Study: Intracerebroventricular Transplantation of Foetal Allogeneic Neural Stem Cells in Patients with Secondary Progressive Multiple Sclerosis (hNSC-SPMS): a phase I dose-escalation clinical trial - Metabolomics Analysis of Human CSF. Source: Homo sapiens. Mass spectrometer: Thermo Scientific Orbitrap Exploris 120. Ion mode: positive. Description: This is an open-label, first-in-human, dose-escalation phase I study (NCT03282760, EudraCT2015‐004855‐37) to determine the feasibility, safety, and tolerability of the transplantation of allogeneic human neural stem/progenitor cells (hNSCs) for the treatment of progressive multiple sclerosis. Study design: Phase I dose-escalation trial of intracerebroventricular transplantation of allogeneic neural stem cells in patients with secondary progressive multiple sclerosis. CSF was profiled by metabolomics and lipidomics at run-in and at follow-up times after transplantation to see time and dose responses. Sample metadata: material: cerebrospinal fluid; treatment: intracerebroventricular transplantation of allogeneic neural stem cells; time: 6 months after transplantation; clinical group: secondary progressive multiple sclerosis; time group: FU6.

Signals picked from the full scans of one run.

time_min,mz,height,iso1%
0.91,125.0710,8.5e4,-
0.91,294.9595,7.4e4,-
0.91,246.9534,7.3e4,-
0.91,344.9209,6.8e4,-
0.91,286.9832,6.7e4,-
0.91,256.0302,6.5e4,-
0.91,291.9513,6.4e4,-
0.91,123.0554,6.2e4,-
0.91,134.0449,6.1e4,-
0.91,174.0341,6.1e4,-
0.91,269.9696,5.8e4,-
0.91,262.9978,5.6e4,-
0.91,333.9821,5.3e4,-
0.91,223.0636,7.6e5,-
0.91,250.0380,5.2e5,10
0.91,74.0601,4.0e5,-
0.91,121.0649,3.7e5,-
0.91,297.0825,3.7e5,-
0.91,343.2116,3.4e5,-
0.91,373.0981,3.2e5,-
0.91,113.0347,2.3e5,-
0.91,152.0473,2.2e5,-
0.91,219.9664,2.1e5,-
0.91,256.2635,1.6e5,-
0.91,476.3220,1.5e5,30
0.91,245.0767,1.3e5,-
0.91,201.9558,1.1e5,-
0.91,126.0551,1.1e5,-
0.91,375.9961,1.1e5,-
0.91,275.1237,9.8e4,-
0.91,225.0604,9.4e4,-
0.91,582.2076,7.7e4,-
0.91,173.0808,7.5e4,-
0.91,261.0091,7.2e4,-
0.91,272.0079,6.2e4,-
0.91,373.1045,5.4e4,-
0.91,311.2217,5.1e4,-
0.91,112.0395,5.0e4,-
0.91,98.0602,4.6e4,-
0.91,322.0770,4.6e4,-
0.91,188.0706,4.3e4,-
0.91,109.1014,4.1e4,-
0.91,293.2086,4.0e4,-
0.91,298.2458,3.9e4,-
0.92,84.0445,5.6e5,-
0.92,127.0391,4.4e5,-
0.92,136.0758,3.5e5,-
0.92,96.0446,2.9e5,-
0.92,162.0761,2.1e5,-
0.92,147.0441,1.5e5,-
0.92,133.5148,1.3e5,-
0.92,117.0548,1.1e5,-
0.92,171.1128,1.0e5,-
0.92,115.0391,9.5e4,-
0.92,123.0442,9.2e4,-
0.92,76.0393,8.3e4,-
0.92,260.9725,7.3e4,-
0.92,86.0602,7.1e4,-
0.92,240.9872,6.6e4,-
0.92,229.9747,6.1e4,-
0.92,279.2319,6.1e4,-
0.92,131.9037,5.8e4,-
0.92,155.1067,5.8e4,-
0.92,75.0998,5.3e4,-
0.92,669.1754,4.8e4,-
0.92,120.0657,4.6e4,-
0.92,261.0581,2.0e5,-
0.92,114.0551,1.6e5,-
0.92,132.0657,1.5e5,-
0.92,184.0580,1.0e5,-
0.92,99.0443,9.4e4,-
0.92,140.0684,6.9e4,-
0.92,160.0968,6.2e4,-
0.93,181.0529,3.4e5,-
0.93,154.0475,1.3e5,-
0.93,281.9224,4.2e4,-
0.93,154.0863,4.2e4,-
0.93,353.2663,7.6e4,-
0.94,205.0641,1.8e5,-
0.94,110.5218,9.2e4,-
0.94,142.9665,8.5e4,-
0.94,83.5359,7.7e4,-
0.94,162.9926,5.1e4,-
0.94,327.0800,6.5e5,12
0.94,200.5255,1.1e5,-
0.94,191.0550,7.7e4,-
0.94,449.2942,6.7e4,-
0.94,213.0369,5.6e4,-
0.94,287.0874,4.7e4,-
0.94,349.0619,4.2e4,-
0.94,148.0605,2.7e5,-
0.94,190.9875,1.4e5,-
0.94,359.0173,8.5e4,-
0.94,189.0174,7.4e4,-
0.94,269.0881,4.9e4,-
0.95,170.9816,8.9e4,-
0.95,183.9882,5.0e4,-
0.95,281.0511,4.3e4,-
0.95,359.3157,3.3e5,-
0.95,110.5218,1.4e5,-
0.96,101.0117,6.6e4,-
0.96,333.2910,4.4e4,-
0.96,180.0122,4.6e4,-
0.97,126.9717,1.3e5,-
0.97,155.0028,6.1e4,-
0.97,249.9572,3.9e4,-
0.98,341.2687,9.6e4,-
0.98,214.0035,6.4e4,-
0.99,120.0809,2.8e5,8
0.99,143.0339,1.1e5,-
0.99,257.2475,5.0e4,-
0.99,390.1112,3.9e4,-
1.00,448.2907,2.4e5,-
1.00,183.9884,5.6e4,-
1.01,300.2614,5.3e4,-
1.01,224.0670,5.8e4,-
1.01,508.1887,4.7e4,-
1.01,133.0991,4.3e4,-
1.01,262.0134,4.3e4,-
1.02,314.2771,1.6e5,-
1.02,284.2665,5.8e4,-
1.02,90.0551,8.6e4,-
1.02,87.0442,6.3e4,-
1.02,71.0290,5.4e4,-
1.02,83.0388,4.0e4,-
1.03,372.1004,4.2e5,-
1.03,355.0700,1.4e5,-
1.03,281.2475,1.1e5,-
1.03,108.5177,1.1e5,-
1.03,429.0887,6.4e4,-
1.03,194.1176,4.4e4,-
1.04,313.2738,7.7e5,-
1.04,109.5154,5.8e4,-
1.04,85.0285,4.5e4,-
1.05,197.9848,2.1e5,-
1.05,244.9981,1.6e5,-
1.05,556.1727,4.9e4,-
1.05,134.1062,4.7e4,-
1.05,100.0113,5.0e5,-
1.05,360.3190,8.6e4,-
1.05,214.9876,5.8e4,-
1.06,221.9821,9.4e4,-
1.06,594.1584,8.9e4,-
1.06,464.1304,2.7e5,-
1.06,218.1387,1.7e5,-
1.06,203.9716,9.3e4,-
1.06,200.0004,5.6e4,-
1.06,630.1922,5.5e4,-
1.06,175.0478,5.4e4,-
1.06,119.0295,5.1e4,-
1.06,154.0498,4.6e4,-
1.06,257.1132,4.0e4,-
1.07,83.0375,6.8e4,-
1.07,153.0659,3.9e5,-
1.07,146.0812,1.0e5,-
1.07,168.0631,8.7e4,-
1.07,129.0660,8.4e4,-
1.08,595.1375,7.6e4,-
1.08,189.9614,4.2e4,-
1.08,181.9959,4.4e4,-
1.09,271.0925,4.1e4,-
1.09,332.2877,3.6e5,-
1.09,255.2319,2.5e5,-
1.09,480.1573,8.7e4,-
1.09,555.1763,7.2e4,-
1.10,447.0999,4.1e4,-
1.10,88.0043,6.2e4,-
1.11,174.9567,6.1e4,-
1.12,167.0554,1.7e5,-
1.12,209.9641,1.0e5,-
1.12,189.9617,7.6e4,-
1.12,230.9848,4.4e4,-
1.12,355.2844,4.3e4,-
1.12,83.0605,4.0e4,-
1.12,232.9801,8.1e5,5
1.12,204.0267,1.2e5,-
1.12,194.0423,5.4e4,-
1.12,204.9852,1.1e5,-
1.12,250.9907,6.3e4,-
1.12,207.9723,5.1e4,-
1.12,133.9747,4.1e4,-
1.13,217.9566,2.1e5,-
1.13,233.9799,5.6e4,-
1.13,176.0318,4.1e4,-
1.13,112.5198,4.7e4,-
1.13,110.5417,4.3e4,-
1.14,116.0528,2.0e5,-
1.14,91.0060,1.3e5,-
1.15,467.8015,3.9e4,-
1.16,90.5071,4.7e5,-
1.16,110.5219,2.1e5,-
1.16,101.0103,4.6e4,-
1.20,244.9981,9.3e4,-
1.20,155.0028,7.2e4,-
1.20,172.0055,4.2e4,-
1.20,241.2162,5.1e4,-
1.21,133.0496,4.4e4,-
1.21,485.8121,4.1e4,-
1.22,178.9907,5.5e4,-
1.22,298.0816,8.0e4,-
